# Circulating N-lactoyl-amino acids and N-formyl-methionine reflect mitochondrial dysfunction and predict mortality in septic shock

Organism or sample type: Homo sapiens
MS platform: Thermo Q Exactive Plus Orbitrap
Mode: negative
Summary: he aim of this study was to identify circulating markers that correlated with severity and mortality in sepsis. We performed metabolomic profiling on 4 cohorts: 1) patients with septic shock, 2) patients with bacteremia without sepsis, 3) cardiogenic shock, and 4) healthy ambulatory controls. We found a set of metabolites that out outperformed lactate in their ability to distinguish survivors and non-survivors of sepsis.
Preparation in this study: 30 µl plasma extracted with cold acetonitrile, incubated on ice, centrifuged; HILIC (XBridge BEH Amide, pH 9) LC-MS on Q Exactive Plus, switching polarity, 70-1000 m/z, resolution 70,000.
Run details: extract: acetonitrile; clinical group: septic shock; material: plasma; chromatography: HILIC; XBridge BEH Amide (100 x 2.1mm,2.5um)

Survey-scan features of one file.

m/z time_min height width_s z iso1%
127.001 2.70 1.2e5 11 - -
723.323 2.70 1.1e5 11 - -
212.040 2.70 1.0e5 18 - -
233.104 2.70 9.9e4 14 - -
161.046 2.72 1.3e6 42 - -
369.083 2.72 4.8e5 37 - -
114.020 2.72 4.2e5 24 - -
245.139 2.72 2.5e5 18 - -
126.067 2.72 2.2e5 11 - -
701.339 2.72 2.0e5 11 - -
267.091 2.72 2.0e5 23 - -
479.155 2.72 1.6e5 20 - -
531.208 2.72 1.4e5 6 - -
373.114 2.72 1.3e5 7 - -
529.134 2.72 1.2e5 6 - -
164.002 2.72 1.1e5 14 - -
349.035 2.72 8.3e4 13 - -
739.319 2.74 5.7e5 12 1 40
197.007 2.74 5.2e5 11 - -
405.132 2.74 4.9e5 9 1 21
200.017 2.74 3.5e5 9 - -
199.019 2.74 2.4e5 9 - -
134.895 2.74 2.2e5 11 - -
205.035 2.74 2.1e5 14 - -
761.300 2.74 1.4e5 12 - -
167.066 2.74 1.2e5 13 - -
375.181 2.74 1.1e5 28 - -
581.223 2.74 9.6e4 13 - -
144.111 2.74 8.7e4 15 - -
136.892 2.74 8.4e4 6 - -
115.004 2.74 8.1e4 24 - -
197.022 2.76 7.3e5 8 - -
234.081 2.76 2.5e5 17 - -
257.078 2.76 2.1e5 12 - -
96.970 2.76 1.8e5 7 - -
226.997 2.76 1.7e5 9 - -
559.240 2.76 1.4e5 11 - -
293.055 2.76 1.4e5 6 - -
126.017 2.76 1.4e5 53 - -
172.077 2.76 1.2e5 22 - -
154.027 2.76 1.2e5 7 - -
432.151 2.78 3.2e5 7 - -
639.314 2.78 3.1e5 11 1 37
701.222 2.78 3.1e5 11 1 36
282.048 2.78 2.4e5 34 - -
389.109 2.78 2.3e5 7 - -
73.041 2.78 2.1e5 25 - -
210.088 2.78 1.9e5 12 - -
227.047 2.78 1.4e5 9 - -
290.052 2.78 1.2e5 7 - -
216.067 2.78 1.2e5 28 - -
485.142 2.78 9.6e4 5 - -
597.219 2.80 5.3e5 9 1 36
455.120 2.80 4.4e5 8 1 22
611.198 2.80 2.7e5 8 1 44
337.054 2.80 1.8e5 8 - -
559.122 2.80 1.8e5 8 - -
528.114 2.80 1.4e5 11 - -
619.201 2.80 1.2e5 19 - -
326.981 2.80 1.1e5 23 - -
469.099 2.80 1.0e5 5 - -
117.052 2.80 8.9e4 6 - -
497.214 2.80 8.8e4 7 - -
143.108 2.82 6.9e5 22 - -
153.042 2.82 3.4e5 12 - -
566.210 2.82 3.4e5 9 1 25
249.062 2.82 3.2e5 13 - -
424.111 2.82 3.1e5 8 - -
87.037 2.82 1.5e5 20 - -
290.071 2.82 1.5e5 14 - -
117.060 2.82 1.2e5 18 - -
196.048 2.84 1.1e6 12 - -
244.081 2.84 4.1e5 35 - -
443.146 2.84 3.3e5 22 - -
340.104 2.84 2.9e5 8 - -
558.198 2.84 2.1e5 8 1 46
155.027 2.84 1.7e5 34 - -
163.061 2.84 1.2e5 12 - -
156.013 2.84 8.8e4 11 - -
406.114 2.86 1.2e6 26 1 25
548.214 2.86 3.6e5 21 1 34
302.042 2.86 3.2e5 22 - -
283.987 2.86 1.7e5 14 - -
375.106 2.86 1.6e5 8 - -
465.143 2.86 1.1e5 16 - -
429.100 2.86 1.1e5 18 - -
553.193 2.86 9.5e4 25 - -
285.015 2.86 8.0e4 6 - -
117.052 2.88 1.3e5 19 - -
510.117 2.88 9.8e4 8 - -
229.002 2.90 7.6e5 23 - -
151.019 2.90 6.8e5 9 - -
241.035 2.90 4.5e5 24 - -
288.049 2.90 3.8e5 14 - -
274.987 2.90 2.3e5 11 - -
266.067 2.90 1.8e5 14 - -
178.086 2.90 1.4e5 16 - -
151.090 2.90 1.3e5 13 - -
122.976 2.90 1.2e5 18 - -
263.067 2.90 9.8e4 16 - -
291.059 2.90 9.7e4 13 - -
363.166 2.90 9.5e4 8 - -
393.069 2.92 1.2e6 15 - -
483.210 2.92 6.0e5 12 1 29
485.089 2.92 5.2e5 16 - -
108.022 2.92 5.2e5 8 - -
277.976 2.92 4.4e5 18 - -
428.096 2.92 4.3e5 21 - -
484.096 2.92 3.9e5 15 - -
267.109 2.92 3.6e5 11 - -
97.041 2.92 3.0e5 107 - -
209.009 2.92 2.7e5 25 - -
151.017 2.92 2.4e5 12 - -
505.194 2.92 2.2e5 16 1 31
498.079 2.92 2.0e5 32 - -
363.095 2.92 1.8e5 14 - -
420.098 2.92 1.3e5 7 - -
80.965 2.92 1.3e5 9 - -
109.041 2.92 1.3e5 32 - -
390.120 2.92 9.3e4 23 - -
409.100 2.92 9.0e4 12 - -
151.031 2.94 7.6e5 12 - -
300.039 2.94 7.4e5 41 - -
297.059 2.94 3.7e5 15 - -
239.042 2.94 3.7e5 11 - -
77.040 2.94 3.3e5 8 - -
214.022 2.94 3.0e5 14 - -
105.019 2.94 2.7e5 40 - -
181.059 2.94 1.4e5 14 - -
160.041 2.94 1.1e5 12 - -
232.987 2.94 8.1e4 15 - -
178.043 2.96 1.5e6 15 - -
340.069 2.96 1.5e6 16 1 18
232.976 2.96 4.1e5 13 - -
362.078 2.96 4.1e5 11 - -
325.042 2.96 1.8e5 7 - -
304.056 2.96 1.8e5 11 - -
285.084 2.96 1.8e5 12 - -
378.082 2.96 1.6e5 16 - -
96.960 2.96 1.6e5 30 - -
262.039 2.96 1.3e5 12 - -
242.052 2.96 1.1e5 9 - -
433.148 2.96 1.0e5 11 - -
411.079 2.96 9.8e4 11 - -
281.104 2.96 9.7e4 8 - -
391.126 2.96 9.1e4 12 - -
535.168 2.96 8.4e4 11 - -
483.092 2.98 1.7e6 16 - -
431.132 2.98 1.5e6 12 1 18
323.030 2.98 1.1e6 15 1 11
352.066 2.98 7.5e5 13 1 16
178.040 2.98 5.0e5 16 - -
267.074 2.98 3.5e5 11 - -
338.074 2.98 3.2e5 14 - -
250.951 2.98 3.1e5 15 - -
415.088 2.98 2.8e5 12 - -
179.038 2.98 2.5e5 47 - -
281.089 2.98 2.4e5 11 - -
79.957 2.98 2.2e5 13 - -
394.073 2.98 2.1e5 15 - -
373.064 2.98 1.9e5 14 - -
543.075 2.98 1.8e5 11 - -
261.024 2.98 1.7e5 12 - -
267.992 2.98 1.7e5 11 - -
96.977 2.98 1.6e5 18 - -
486.093 2.98 1.5e5 14 - -
173.009 2.98 1.1e5 26 - -
366.069 2.98 1.1e5 15 - -
311.063 2.98 1.0e5 16 - -
617.283 2.98 8.1e4 5 - -
247.014 3.00 8.9e5 15 - -
421.184 3.00 6.3e5 16 1 15
149.082 3.00 3.8e5 11 - -
401.072 3.00 3.7e5 12 - -
196.976 3.00 2.8e5 41 - -
398.077 3.00 2.8e5 9 - -
460.147 3.00 2.4e5 13 - -
100.012 3.00 2.2e5 24 - -
125.061 3.00 2.2e5 19 - -
345.095 3.00 2.0e5 12 - -
91.040 3.00 1.9e5 9 - -
265.075 3.00 1.3e5 41 - -
368.040 3.00 1.0e5 8 - -
466.253 3.00 9.8e4 19 - -
346.080 3.00 9.5e4 12 - -
570.196 3.00 9.2e4 16 - -
131.071 3.02 1.2e6 25 1 8
341.110 3.02 7.8e5 11 1 18
145.025 3.02 7.7e5 23 - -
155.002 3.02 6.7e5 19 - -
177.971 3.02 4.4e5 9 - -
150.964 3.02 3.2e5 6 - -
147.030 3.02 3.0e5 52 - -
172.993 3.02 2.8e5 28 - -
151.087 3.02 2.5e5 12 - -
151.047 3.02 1.7e5 9 - -
179.355 3.02 1.2e5 12 - -
313.079 3.02 1.2e5 11 - -
147.066 3.04 1.3e6 29 1 7
149.047 3.04 6.7e5 11 - -
